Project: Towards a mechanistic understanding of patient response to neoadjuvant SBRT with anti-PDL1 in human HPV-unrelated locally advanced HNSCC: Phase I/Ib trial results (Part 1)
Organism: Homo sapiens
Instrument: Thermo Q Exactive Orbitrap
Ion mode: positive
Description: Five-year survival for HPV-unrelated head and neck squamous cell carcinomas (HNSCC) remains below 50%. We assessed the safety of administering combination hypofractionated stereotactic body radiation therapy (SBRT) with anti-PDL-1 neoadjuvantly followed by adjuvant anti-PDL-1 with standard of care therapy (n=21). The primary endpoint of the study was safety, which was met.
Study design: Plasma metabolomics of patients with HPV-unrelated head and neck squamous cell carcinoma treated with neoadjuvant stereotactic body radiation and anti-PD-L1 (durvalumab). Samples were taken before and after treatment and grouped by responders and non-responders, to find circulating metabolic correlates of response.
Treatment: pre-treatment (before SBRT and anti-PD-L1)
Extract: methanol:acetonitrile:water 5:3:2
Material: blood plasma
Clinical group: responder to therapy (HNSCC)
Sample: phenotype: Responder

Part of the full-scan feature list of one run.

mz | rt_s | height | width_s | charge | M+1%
745.870 | 56 | 2.2e6 | 8 | 1 | 20
287.980 | 56 | 3.5e5 | 13 | 1 | 12
104.107 | 57 | 1.4e6 | 9 | 1 | 6
236.998 | 57 | 4.0e5 | 8 | - | -
149.023 | 61 | 3.7e5 | 64 | 1 | 9
74.097 | 61 | 7.5e5 | 49 | - | -
167.090 | 74 | 3.9e5 | 22 | - | -
102.034 | 74 | 8.0e5 | 29 | - | -
90.526 | 74 | 5.2e5 | 42 | - | -
167.013 | 74 | 4.8e5 | 29 | - | -
110.020 | 74 | 4.6e5 | 42 | - | -
126.055 | 74 | 4.3e5 | 76 | - | -
113.964 | 75 | 3.8e5 | 42 | - | -
166.086 | 75 | 4.3e6 | 22 | - | -
120.081 | 75 | 2.0e6 | 22 | - | -
182.985 | 75 | 5.3e5 | 36 | - | -
154.990 | 75 | 4.4e5 | 38 | - | -
100.076 | 75 | 4.3e5 | 33 | - | -
113.071 | 75 | 3.8e5 | 62 | - | -
125.986 | 75 | 3.7e5 | 28 | - | -
87.081 | 84 | 2.1e6 | 19 | 1 | 6
69.071 | 84 | 4.4e5 | 19 | - | -
105.091 | 84 | 9.9e5 | 18 | 1 | 6
223.063 | 90 | 1.5e6 | 69 | - | -
297.082 | 90 | 5.5e5 | 37 | - | -
463.130 | 90 | 4.1e5 | 32 | - | -
505.906 | 97 | 6.9e5 | 18 | - | -
614.776 | 103 | 1.1e8 | 3 | 1 | 12
632.785 | 103 | 7.5e6 | 2 | - | -
487.872 | 103 | 2.0e6 | 3 | - | -
655.802 | 103 | 1.8e6 | 2 | 1 | 17
673.812 | 103 | 7.8e5 | 3 | 1 | 42
318.959 | 103 | 4.4e5 | 3 | 1 | 17
233.055 | 103 | 4.3e5 | 3 | - | -
674.834 | 103 | 4.0e5 | 2 | 1 | 18
631.802 | 103 | 2.4e8 | 4 | 1 | 11
360.967 | 103 | 3.8e7 | 3 | 1 | 12
205.097 | 104 | 7.0e6 | 2 | 1 | 13
188.070 | 104 | 6.1e6 | 2 | 1 | 10
818.865 | 104 | 4.2e6 | 1 | 1 | 25
652.732 | 104 | 5.9e5 | 16 | 1 | 14
239.148 | 104 | 4.3e5 | 2 | - | -
367.891 | 104 | 4.0e5 | 6 | - | -
268.154 | 104 | 5.4e6 | 2 | 1 | 14
636.758 | 104 | 3.5e6 | 18 | 1 | 12
181.072 | 104 | 7.8e5 | 2 | - | -
261.144 | 104 | 5.1e5 | 2 | - | -
152.070 | 104 | 4.3e5 | 2 | - | -
554.175 | 104 | 5.5e5 | 4 | - | -
178.134 | 104 | 4.4e5 | 2 | - | -
300.201 | 104 | 3.9e5 | 1 | - | -
505.906 | 105 | 1.5e6 | 2 | 1 | 11
344.227 | 105 | 5.4e5 | 2 | - | -
111.039 | 105 | 4.4e5 | 3 | - | -
488.878 | 105 | 4.3e5 | 4 | 1 | 15
246.170 | 105 | 5.0e5 | 2 | 1 | 13
253.164 | 105 | 4.1e5 | 2 | - | -
118.086 | 105 | 1.7e6 | 3 | 1 | 5
247.144 | 105 | 1.1e6 | 2 | 1 | 17
154.990 | 105 | 8.0e5 | 7 | - | -
113.060 | 105 | 7.8e5 | 61 | - | -
167.013 | 105 | 6.4e5 | 2 | - | -
104.107 | 105 | 6.3e5 | 2 | - | -
182.985 | 105 | 5.6e5 | 3 | - | -
388.253 | 105 | 5.3e5 | 1 | - | -
232.027 | 105 | 5.2e5 | 2 | 1 | 8
151.096 | 105 | 3.9e5 | 12 | - | -
486.864 | 106 | 2.5e6 | 2 | - | -
139.075 | 106 | 2.2e6 | 3 | 1 | 8
102.034 | 106 | 1.3e6 | 7 | - | -
130.159 | 106 | 6.3e5 | 2 | - | -
503.890 | 106 | 6.1e5 | 2 | - | -
223.154 | 106 | 4.8e5 | 2 | - | -
94.046 | 106 | 4.8e5 | 7 | - | -
432.280 | 106 | 3.5e5 | 2 | - | -
84.045 | 106 | 4.2e5 | 16 | - | -
265.118 | 106 | 3.7e6 | 2 | 1 | 13
129.102 | 106 | 1.4e6 | 2 | - | -
267.180 | 106 | 3.5e5 | 2 | - | -
195.087 | 107 | 7.0e6 | 2 | 1 | 8
243.134 | 107 | 8.0e5 | 2 | - | -
187.096 | 107 | 7.9e7 | 2 | 1 | 10
205.107 | 107 | 1.2e7 | 2 | 1 | 10
129.055 | 107 | 3.7e6 | 2 | 1 | 8
212.118 | 107 | 3.2e6 | 2 | 1 | 13
268.190 | 107 | 2.3e6 | 2 | 1 | 17
111.044 | 107 | 2.0e6 | 2 | - | -
222.133 | 107 | 1.4e6 | 2 | 1 | 11
147.065 | 107 | 1.4e6 | 2 | - | -
101.060 | 107 | 1.4e6 | 2 | - | -
169.086 | 107 | 5.4e5 | 2 | - | -
83.050 | 107 | 5.4e5 | 2 | - | -
243.063 | 107 | 3.9e5 | 2 | - | -
163.057 | 107 | 3.8e5 | 2 | - | -
227.089 | 107 | 1.3e7 | 2 | 1 | 10
260.185 | 107 | 5.2e5 | 2 | - | -
156.102 | 108 | 5.1e5 | 2 | - | -
198.128 | 108 | 4.1e5 | 2 | - | -
138.055 | 108 | 7.1e5 | 3 | - | -
114.092 | 109 | 1.7e7 | 2 | 1 | 7
213.142 | 109 | 4.0e5 | 3 | - | -
218.211 | 109 | 3.6e5 | 3 | - | -
286.201 | 109 | 2.3e6 | 3 | 1 | 17
245.138 | 110 | 5.1e6 | 2 | 1 | 13
285.130 | 110 | 2.3e6 | 2 | 1 | 12
308.206 | 110 | 1.1e6 | 2 | 1 | 14
172.133 | 110 | 7.9e5 | 2 | - | -
128.107 | 111 | 3.7e6 | 2 | 1 | 8
263.149 | 111 | 2.2e6 | 2 | 1 | 12
310.201 | 111 | 1.7e6 | 2 | 1 | 21
110.020 | 111 | 1.5e6 | 13 | - | -
136.062 | 111 | 1.3e6 | 79 | - | -
114.066 | 111 | 7.7e5 | 10 | - | -
589.792 | 111 | 7.7e5 | 5 | - | -
280.175 | 111 | 7.5e5 | 2 | - | -
177.091 | 111 | 6.1e5 | 2 | - | -
572.766 | 111 | 3.6e5 | 5 | - | -
332.242 | 111 | 3.6e5 | 2 | - | -
215.127 | 112 | 1.5e8 | 2 | 1 | 12
233.138 | 112 | 1.3e8 | 2 | 1 | 12
255.120 | 112 | 4.7e7 | 2 | 1 | 12
129.055 | 112 | 2.6e7 | 2 | 1 | 6
147.065 | 112 | 1.8e7 | 2 | 1 | 7
250.165 | 112 | 1.8e7 | 2 | 1 | 13
111.044 | 112 | 1.1e7 | 2 | 1 | 6
101.060 | 112 | 8.4e6 | 2 | 1 | 5
197.117 | 112 | 7.4e6 | 2 | 1 | 12
278.196 | 112 | 3.6e6 | 4 | 1 | 14
256.154 | 112 | 3.0e6 | 2 | 1 | 13
83.050 | 112 | 2.9e6 | 2 | 1 | 5
288.216 | 112 | 2.3e6 | 2 | 1 | 18
487.251 | 112 | 2.2e6 | 2 | 1 | 27
271.094 | 112 | 2.1e6 | 2 | 1 | 14
105.091 | 112 | 1.5e6 | 2 | - | -
69.071 | 112 | 9.2e5 | 2 | - | -
153.091 | 112 | 8.8e5 | 2 | 1 | 11
179.106 | 112 | 8.8e5 | 2 | - | -
177.073 | 112 | 6.2e5 | 2 | 2 | 22
252.112 | 112 | 6.0e5 | 2 | 2 | 22
509.233 | 112 | 5.5e5 | 2 | 1 | 25
142.086 | 112 | 5.4e5 | 2 | - | -
170.081 | 112 | 4.0e5 | 2 | - | -
503.215 | 112 | 3.9e5 | 2 | - | -
146.117 | 112 | 3.8e5 | 2 | - | -
239.146 | 112 | 3.6e5 | 2 | - | -
494.324 | 112 | 1.5e6 | 5 | 1 | 31
114.074 | 112 | 1.0e6 | 6 | 1 | 10
519.188 | 112 | 5.8e5 | 2 | 1 | 32
195.123 | 112 | 5.1e5 | 78 | - | -
312.216 | 112 | 3.7e5 | 3 | - | -
350.180 | 112 | 1.3e7 | 3 | 1 | 17
333.154 | 112 | 5.3e6 | 3 | 1 | 18
355.136 | 112 | 5.0e6 | 3 | 1 | 15
315.143 | 113 | 4.6e5 | 2 | - | -
187.096 | 113 | 1.1e7 | 3 | 1 | 10
205.107 | 113 | 6.9e5 | 3 | 1 | 11
253.120 | 113 | 9.3e6 | 2 | 1 | 11
167.047 | 113 | 1.8e6 | 2 | 1 | 5
298.177 | 113 | 1.4e6 | 2 | 1 | 9
213.196 | 113 | 1.0e6 | 3 | 1 | 14
522.356 | 113 | 8.4e5 | 7 | - | -
275.101 | 113 | 5.6e5 | 2 | - | -
246.243 | 113 | 4.2e5 | 3 | - | -
520.339 | 114 | 3.4e6 | 5 | 1 | 31
314.232 | 114 | 3.1e6 | 2 | 1 | 17
585.270 | 114 | 4.8e5 | 2 | - | -
313.162 | 114 | 7.1e5 | 2 | 1 | 21
163.133 | 114 | 4.0e5 | 3 | - | -
74.097 | 114 | 4.2e6 | 9 | 1 | 5
273.169 | 114 | 3.3e6 | 2 | 1 | 16
408.222 | 114 | 3.0e6 | 2 | 1 | 21
373.185 | 114 | 1.6e6 | 2 | 1 | 19
436.254 | 114 | 1.4e6 | 2 | 1 | 22
413.178 | 114 | 1.4e6 | 2 | 1 | 22
336.238 | 114 | 1.2e6 | 2 | 1 | 19
291.180 | 114 | 7.0e5 | 3 | 1 | 15
308.206 | 114 | 5.4e5 | 2 | - | -
122.547 | 114 | 4.4e5 | 12 | - | -
524.371 | 115 | 4.8e6 | 7 | 1 | 31
84.081 | 115 | 1.8e6 | 16 | 1 | 6
84.058 | 115 | 9.7e5 | 12 | 1 | 6
183.078 | 115 | 7.1e5 | 2 | - | -
102.128 | 115 | 6.4e5 | 3 | - | -
111.021 | 115 | 6.4e5 | 5 | - | -
186.131 | 115 | 5.4e5 | 2 | - | -
191.106 | 115 | 5.3e5 | 2 | - | -
391.196 | 115 | 4.5e5 | 2 | 1 | 24
361.185 | 115 | 3.7e7 | 2 | 1 | 19
343.175 | 115 | 9.9e6 | 2 | 1 | 18
383.167 | 115 | 9.7e6 | 2 | 1 | 19
406.243 | 115 | 5.6e6 | 2 | 1 | 21
743.345 | 115 | 3.5e5 | 2 | - | -
378.212 | 116 | 3.9e7 | 2 | 1 | 18
316.248 | 116 | 2.9e6 | 2 | 1 | 21
399.142 | 116 | 7.1e5 | 2 | 1 | 20
856.517 | 116 | 4.6e5 | 2 | 1 | 39
496.339 | 116 | 4.0e7 | 6 | 1 | 27
544.339 | 116 | 3.9e6 | 4 | 1 | 34
734.568 | 116 | 8.6e5 | 11 | - | -
878.499 | 116 | 6.8e5 | 3 | 1 | 43
